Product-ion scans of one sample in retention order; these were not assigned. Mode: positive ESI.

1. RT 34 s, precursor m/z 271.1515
79.923 (3%)
165.088 (100%)
195.099 (17%)
271.151 (48%)

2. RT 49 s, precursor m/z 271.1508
124.142 (3%)
165.088 (100%)
195.100 (24%)
271.152 (42%)

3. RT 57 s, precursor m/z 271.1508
163.072 (3%)
165.088 (100%)
195.099 (22%)
271.152 (39%)

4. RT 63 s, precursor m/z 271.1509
163.073 (4%)
165.089 (100%)
195.100 (25%)
243.091 (3%)
271.151 (39%)

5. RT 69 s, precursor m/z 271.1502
163.072 (3%)
165.088 (100%)
195.099 (13%)
271.151 (35%)

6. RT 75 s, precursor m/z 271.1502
165.088 (100%)
195.099 (25%)
271.151 (35%)

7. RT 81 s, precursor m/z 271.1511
165.088 (100%)
195.099 (28%)
271.151 (34%)

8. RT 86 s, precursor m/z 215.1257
84.960 (25%)
124.133 (3%)
139.073 (28%)
158.927 (8%)
176.938 (29%)
194.949 (5%)
204.933 (13%)
215.125 (100%)

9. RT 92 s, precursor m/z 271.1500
165.088 (100%)
195.099 (19%)
271.151 (32%)

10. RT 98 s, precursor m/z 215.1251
84.960 (20%)
102.971 (4%)
139.072 (33%)
151.073 (5%)
158.928 (7%)
176.938 (25%)
184.788 (3%)
184.804 (3%)
194.948 (7%)
204.934 (14%)
215.125 (100%)

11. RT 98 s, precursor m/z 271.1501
163.074 (4%)
165.088 (100%)
195.099 (24%)
271.151 (47%)

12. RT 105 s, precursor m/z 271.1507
163.072 (4%)
165.088 (100%)
195.099 (15%)
271.151 (31%)

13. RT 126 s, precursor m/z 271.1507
165.089 (100%)
195.099 (24%)
271.151 (41%)

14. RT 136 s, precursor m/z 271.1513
165.088 (100%)
195.100 (24%)
271.151 (45%)

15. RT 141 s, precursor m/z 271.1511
165.088 (100%)
195.099 (22%)
271.151 (46%)

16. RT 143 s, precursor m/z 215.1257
84.960 (13%)
139.073 (18%)
151.073 (4%)
158.928 (3%)
176.938 (10%)
204.933 (4%)
215.125 (100%)

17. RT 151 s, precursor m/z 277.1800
87.044 (41%)
116.993 (5%)
149.024 (7%)
151.199 (6%)
158.082 (13%)
164.195 (6%)
172.097 (100%)
174.205 (6%)
233.080 (6%)
245.183 (6%)
246.750 (6%)
259.174 (7%)

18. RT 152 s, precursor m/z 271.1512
165.088 (100%)
169.858 (3%)
195.099 (17%)
271.151 (47%)

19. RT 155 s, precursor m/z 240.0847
87.044 (66%)
158.081 (42%)
172.097 (100%)
195.123 (9%)
240.084 (27%)

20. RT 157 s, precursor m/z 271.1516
165.088 (100%)
195.099 (21%)
271.151 (46%)

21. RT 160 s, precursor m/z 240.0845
87.044 (64%)
158.081 (24%)
172.097 (100%)
240.084 (24%)

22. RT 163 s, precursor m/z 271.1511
165.089 (100%)
195.099 (17%)
217.781 (3%)
271.152 (56%)

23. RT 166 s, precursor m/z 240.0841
87.044 (72%)
158.082 (32%)
172.097 (100%)
195.121 (6%)
208.134 (6%)
214.853 (4%)
240.085 (31%)

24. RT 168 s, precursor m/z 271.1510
165.088 (100%)
195.099 (19%)
271.151 (43%)

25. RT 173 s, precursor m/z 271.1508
165.089 (100%)
195.100 (24%)
271.152 (53%)

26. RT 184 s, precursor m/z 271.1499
80.948 (3%)
165.088 (100%)
195.099 (23%)
271.151 (61%)

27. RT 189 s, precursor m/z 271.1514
165.089 (100%)
195.099 (14%)
271.151 (48%)

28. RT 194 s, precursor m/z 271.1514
80.948 (3%)
165.088 (100%)
185.077 (3%)
195.098 (25%)
271.151 (47%)

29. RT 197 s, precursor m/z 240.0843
87.044 (73%)
158.081 (31%)
172.097 (100%)
180.063 (4%)
240.085 (19%)

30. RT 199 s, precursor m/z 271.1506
165.088 (100%)
195.099 (31%)
210.020 (3%)
271.152 (69%)

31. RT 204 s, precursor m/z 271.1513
107.087 (3%)
165.088 (100%)
195.099 (24%)
196.149 (4%)
240.230 (3%)
271.151 (63%)

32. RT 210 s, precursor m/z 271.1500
165.088 (100%)
195.099 (19%)
271.151 (63%)

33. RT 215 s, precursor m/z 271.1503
163.073 (3%)
165.088 (100%)
195.099 (20%)
240.233 (5%)
271.151 (73%)

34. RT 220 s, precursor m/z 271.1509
165.088 (100%)
195.099 (24%)
271.151 (79%)

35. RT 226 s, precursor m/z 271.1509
91.951 (4%)
165.088 (100%)
195.099 (22%)
271.151 (88%)

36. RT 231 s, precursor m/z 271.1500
165.088 (100%)
193.887 (4%)
195.098 (25%)
238.171 (3%)
267.811 (3%)
271.152 (67%)

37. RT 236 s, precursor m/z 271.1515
77.951 (3%)
80.948 (4%)
165.088 (100%)
195.099 (18%)
271.151 (67%)

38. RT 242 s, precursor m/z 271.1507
82.945 (5%)
109.102 (4%)
116.840 (3%)
165.088 (100%)
176.788 (3%)
195.099 (24%)
271.151 (87%)

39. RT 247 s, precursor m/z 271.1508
165.088 (100%)
195.099 (15%)
265.987 (3%)
271.151 (69%)

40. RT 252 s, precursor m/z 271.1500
91.024 (3%)
103.097 (3%)
110.894 (3%)
118.132 (4%)
165.088 (100%)
195.099 (21%)
271.151 (87%)

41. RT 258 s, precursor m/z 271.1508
165.088 (100%)
189.821 (3%)
195.099 (18%)
240.232 (4%)
271.151 (88%)

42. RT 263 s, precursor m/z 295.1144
80.948 (7%)
87.044 (6%)
90.977 (30%)
144.826 (6%)
149.024 (6%)
172.097 (11%)
295.114 (100%)

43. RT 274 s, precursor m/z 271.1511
165.088 (100%)
189.163 (4%)
195.098 (22%)
271.151 (92%)

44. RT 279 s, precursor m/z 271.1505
85.974 (3%)
165.088 (100%)
195.100 (23%)
271.151 (94%)

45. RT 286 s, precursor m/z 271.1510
83.086 (4%)
165.088 (100%)
195.099 (16%)
240.234 (3%)
271.151 (90%)

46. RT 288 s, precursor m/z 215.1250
139.073 (10%)
141.055 (1%)
153.087 (1%)
215.126 (100%)

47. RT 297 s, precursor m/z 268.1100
87.044 (48%)
101.060 (56%)
119.158 (4%)
172.097 (68%)
186.113 (100%)
194.077 (5%)
259.976 (5%)

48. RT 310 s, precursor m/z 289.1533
88.076 (100%)
89.079 (26%)
90.977 (99%)
106.086 (46%)
124.087 (92%)
166.097 (45%)
228.204 (31%)

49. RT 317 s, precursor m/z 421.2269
80.948 (3%)
90.976 (3%)
146.982 (12%)
158.964 (1%)
177.088 (8%)
203.043 (2%)
207.098 (4%)
216.923 (1%)
221.055 (3%)
283.150 (1%)
309.859 (1%)
321.143 (10%)
337.079 (1%)
337.125 (1%)
341.266 (2%)
349.199 (1%)
382.135 (1%)
421.223 (100%)

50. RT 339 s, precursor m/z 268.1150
87.044 (50%)
101.060 (66%)
172.097 (70%)
186.113 (100%)
208.095 (7%)
268.115 (24%)

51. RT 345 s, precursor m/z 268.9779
84.999 (4%)
97.101 (4%)
101.059 (12%)
102.063 (4%)
125.915 (4%)
134.835 (4%)
173.100 (14%)
187.116 (26%)
222.902 (5%)
228.231 (5%)
264.013 (5%)
268.978 (100%)

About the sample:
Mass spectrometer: Q-Exactive
Run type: blank
Title: Corn Time Laps II
